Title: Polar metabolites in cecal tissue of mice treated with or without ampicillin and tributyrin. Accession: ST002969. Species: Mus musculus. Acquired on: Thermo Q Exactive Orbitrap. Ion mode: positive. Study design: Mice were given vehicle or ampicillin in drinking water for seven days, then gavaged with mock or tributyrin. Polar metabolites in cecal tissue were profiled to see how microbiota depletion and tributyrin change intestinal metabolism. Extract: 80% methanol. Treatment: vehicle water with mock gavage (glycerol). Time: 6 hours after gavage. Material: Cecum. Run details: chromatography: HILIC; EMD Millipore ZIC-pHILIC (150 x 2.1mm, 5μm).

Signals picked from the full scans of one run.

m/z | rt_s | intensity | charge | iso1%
770.567 | 141 | 2.8e6 | 1 | 55
718.573 | 141 | 2.4e6 | - | -
764.521 | 141 | 1.9e6 | - | -
722.511 | 141 | 1.6e6 | 1 | 50
742.537 | 141 | 1.5e6 | 1 | 57
716.558 | 141 | 1.4e6 | 1 | 50
748.577 | 141 | 1.2e6 | - | -
728.522 | 141 | 1.1e6 | 1 | 40
800.578 | 141 | 8.6e5 | - | -
826.594 | 141 | 7.4e5 | - | -
730.537 | 143 | 9.1e6 | 1 | 48
724.527 | 143 | 4.3e6 | - | -
706.537 | 143 | 3.5e6 | 1 | 52
740.521 | 143 | 1.6e6 | 1 | 42
704.522 | 143 | 1.6e6 | 1 | 44
718.537 | 143 | 1.6e6 | - | -
726.541 | 143 | 1.1e6 | 1 | 46
163.133 | 144 | 1.8e6 | 1 | 9
747.572 | 144 | 3.9e6 | - | -
720.553 | 144 | 1.1e6 | 1 | 60
774.563 | 144 | 8.8e5 | - | -
330.264 | 146 | 1.7e6 | 1 | 20
295.227 | 146 | 1.6e6 | 1 | 19
802.594 | 146 | 8.3e5 | - | -
798.563 | 146 | 7.9e5 | 1 | 53
608.386 | 148 | 9.1e5 | - | -
520.332 | 150 | 2.5e6 | 1 | 25
564.359 | 150 | 1.8e6 | 1 | 22
476.306 | 152 | 3.8e6 | 1 | 23
836.543 | 152 | 2.4e6 | 1 | 47
812.545 | 152 | 1.5e6 | 1 | 44
678.470 | 152 | 1.4e6 | 1 | 37
627.534 | 152 | 1.4e6 | 1 | 47
599.503 | 152 | 1.1e6 | 1 | 44
814.558 | 152 | 8.7e5 | 1 | 34
193.143 | 153 | 1.0e6 | 1 | 8
790.559 | 153 | 1.4e6 | - | -
575.503 | 153 | 8.7e5 | 1 | 46
788.545 | 153 | 8.6e5 | - | -
676.454 | 155 | 7.3e5 | 1 | 40
388.254 | 157 | 1.4e6 | 1 | 18
172.133 | 157 | 7.9e5 | 1 | 10
650.439 | 157 | 3.2e6 | 1 | 38
811.663 | 157 | 1.7e6 | 1 | 44
732.605 | 157 | 1.3e6 | - | -
344.228 | 158 | 1.9e6 | 1 | 17
729.590 | 159 | 2.4e6 | 1 | 45
566.382 | 159 | 7.7e5 | 1 | 38
703.574 | 161 | 4.8e7 | 1 | 43
701.558 | 161 | 5.4e6 | 1 | 37
731.605 | 161 | 2.5e6 | - | -
689.558 | 161 | 2.1e6 | 1 | 47
457.331 | 161 | 7.8e5 | 1 | 30
813.680 | 161 | 7.7e5 | - | -
300.202 | 162 | 4.6e6 | 1 | 13
272.131 | 162 | 1.9e6 | 1 | 15
283.175 | 162 | 1.4e6 | 1 | 14
675.543 | 162 | 1.7e6 | - | -
622.407 | 162 | 1.4e6 | 1 | 41
88.076 | 164 | 7.7e5 | 1 | 4
480.405 | 164 | 1.7e6 | 1 | 33
456.406 | 164 | 1.3e6 | 1 | 29
594.376 | 164 | 1.2e6 | 1 | 36
474.357 | 164 | 9.3e5 | - | -
478.389 | 164 | 7.3e5 | 1 | 26
239.149 | 166 | 9.5e6 | 1 | 10
256.175 | 166 | 5.5e6 | 1 | 11
100.076 | 166 | 8.6e5 | 1 | 5
454.389 | 166 | 7.9e6 | 1 | 27
721.584 | 166 | 9.8e5 | - | -
476.373 | 166 | 8.7e5 | 1 | 27
676.546 | 166 | 8.5e5 | 1 | 18
192.159 | 167 | 1.9e7 | 1 | 9
426.358 | 167 | 7.8e6 | 1 | 29
428.374 | 167 | 4.4e6 | 1 | 27
173.128 | 167 | 8.4e5 | - | -
452.373 | 168 | 1.2e7 | 1 | 27
448.342 | 168 | 8.5e6 | 1 | 35
450.358 | 168 | 2.8e6 | 1 | 36
580.433 | 168 | 1.8e6 | 1 | 34
446.326 | 168 | 1.2e6 | - | -
719.570 | 168 | 1.2e6 | 1 | 44
424.342 | 169 | 5.2e6 | 1 | 28
568.339 | 170 | 7.0e6 | 1 | 30
546.356 | 170 | 4.7e6 | 1 | 34
552.402 | 170 | 2.9e6 | 1 | 27
538.386 | 170 | 2.9e6 | 1 | 32
548.371 | 170 | 2.7e6 | 1 | 36
550.387 | 170 | 2.2e6 | 1 | 39
570.357 | 170 | 1.2e6 | 1 | 56
572.371 | 170 | 8.8e5 | - | -
195.123 | 171 | 1.7e7 | 1 | 8
400.342 | 171 | 1.0e7 | 1 | 26
114.091 | 171 | 3.0e6 | 1 | 6
372.311 | 171 | 2.6e6 | 1 | 23
398.326 | 171 | 2.4e6 | 1 | 24
212.149 | 171 | 2.0e6 | 1 | 8
391.284 | 171 | 1.1e6 | 1 | 25
408.311 | 171 | 9.7e5 | 1 | 26
496.339 | 171 | 5.6e8 | 1 | 26
524.371 | 171 | 3.2e8 | 1 | 29
520.339 | 171 | 7.0e7 | 1 | 28
522.355 | 171 | 6.0e7 | 1 | 29
544.339 | 171 | 1.9e7 | 1 | 29
502.292 | 171 | 1.8e7 | 1 | 31
510.355 | 171 | 1.4e7 | 1 | 32
480.308 | 171 | 9.7e6 | 1 | 27
482.360 | 171 | 6.5e6 | 1 | 34
494.324 | 171 | 6.3e6 | 1 | 32
526.292 | 171 | 5.8e6 | 1 | 26
480.344 | 171 | 3.9e6 | 1 | 31
508.376 | 171 | 3.5e6 | 1 | 35
478.292 | 171 | 3.4e6 | 1 | 24
540.366 | 171 | 2.0e6 | 1 | 30
542.324 | 171 | 2.0e6 | 1 | 28
510.392 | 171 | 1.9e6 | 1 | 33
530.323 | 171 | 1.6e6 | 1 | 31
506.360 | 171 | 1.6e6 | - | -
442.352 | 171 | 1.6e6 | 1 | 35
444.369 | 171 | 1.5e6 | 1 | 14
550.278 | 171 | 1.5e6 | 1 | 23
666.433 | 171 | 1.3e6 | 1 | 36
528.310 | 171 | 1.3e6 | 1 | 35
508.340 | 171 | 1.2e6 | - | -
478.330 | 171 | 1.0e6 | - | -
468.368 | 171 | 8.7e5 | - | -
462.297 | 171 | 7.2e5 | - | -
151.096 | 173 | 6.9e6 | 1 | 7
168.123 | 173 | 1.8e6 | 1 | 7
357.279 | 173 | 1.6e6 | 1 | 24
410.326 | 173 | 8.7e5 | 1 | 26
244.191 | 173 | 7.9e5 | 1 | 11
198.052 | 173 | 7.4e5 | - | -
274.201 | 173 | 7.4e5 | 1 | 11
593.333 | 173 | 1.9e7 | 1 | 38
595.349 | 173 | 1.9e7 | 1 | 40
482.324 | 173 | 1.6e7 | 1 | 24
454.292 | 173 | 7.5e6 | 1 | 17
591.317 | 173 | 5.8e6 | 1 | 39
466.329 | 173 | 4.9e6 | 1 | 29
468.308 | 173 | 4.2e6 | 1 | 25
464.313 | 173 | 3.9e6 | 1 | 24
438.298 | 173 | 3.4e6 | 1 | 41
500.276 | 173 | 3.0e6 | 1 | 29
801.585 | 173 | 2.3e6 | 1 | 59
512.335 | 173 | 1.8e6 | 1 | 33
518.323 | 173 | 1.7e6 | 1 | 25
583.324 | 173 | 1.3e6 | 1 | 40
468.345 | 173 | 1.2e6 | - | -
533.324 | 173 | 1.2e6 | - | -
601.335 | 173 | 1.1e6 | - | -
480.278 | 173 | 9.2e5 | - | -
440.337 | 173 | 8.6e5 | - | -
516.298 | 173 | 8.4e5 | - | -
260.186 | 175 | 2.8e6 | 1 | 13
526.313 | 175 | 2.3e6 | 1 | 27
608.464 | 175 | 9.0e5 | - | -
241.203 | 178 | 8.0e5 | 2 | 29
813.682 | 178 | 7.7e5 | 1 | 53
246.170 | 180 | 4.9e6 | 1 | 12
212.095 | 184 | 2.2e6 | 1 | 7
171.113 | 184 | 1.6e6 | 1 | 9
104.070 | 185 | 2.9e6 | 1 | 4
88.076 | 185 | 1.3e6 | 1 | 5
118.086 | 211 | 2.0e6 | 1 | 6
167.093 | 216 | 1.3e6 | - | -
86.096 | 220 | 1.1e6 | - | -
153.066 | 234 | 9.0e5 | - | -
627.534 | 244 | 2.1e6 | 1 | 47
599.503 | 247 | 1.2e6 | - | -
575.503 | 257 | 8.3e5 | - | -
144.982 | 258 | 1.6e6 | - | -
184.060 | 258 | 1.5e6 | 1 | 8
146.980 | 258 | 7.3e5 | 1 | 4
836.542 | 262 | 1.9e6 | 1 | 54
812.543 | 262 | 1.4e6 | 1 | 46
448.342 | 280 | 8.2e5 | 1 | 29
426.358 | 282 | 1.1e6 | 1 | 26
202.180 | 282 | 9.3e5 | 1 | 11
400.342 | 284 | 3.0e6 | 1 | 25
424.342 | 284 | 1.2e6 | 1 | 28
568.339 | 284 | 1.8e6 | 1 | 33
546.355 | 284 | 1.5e6 | 1 | 35
104.107 | 285 | 1.3e6 | 1 | 5
398.326 | 285 | 8.5e5 | 1 | 23
524.371 | 286 | 9.9e7 | 1 | 29
544.339 | 286 | 6.0e6 | 1 | 33
391.284 | 287 | 8.9e5 | 1 | 28
496.339 | 287 | 2.6e8 | 1 | 26
520.339 | 287 | 3.1e7 | 1 | 26
522.355 | 287 | 2.2e7 | 1 | 29
510.355 | 287 | 5.7e6 | 1 | 31
480.344 | 287 | 2.0e6 | 1 | 21
508.376 | 287 | 1.5e6 | 1 | 32
518.323 | 287 | 9.7e5 | 1 | 27
510.392 | 287 | 8.7e5 | 1 | 20
123.055 | 289 | 6.8e7 | 1 | 6
69.045 | 289 | 4.0e6 | - | -
244.191 | 289 | 1.3e6 | 1 | 14
372.311 | 289 | 1.2e6 | 1 | 23
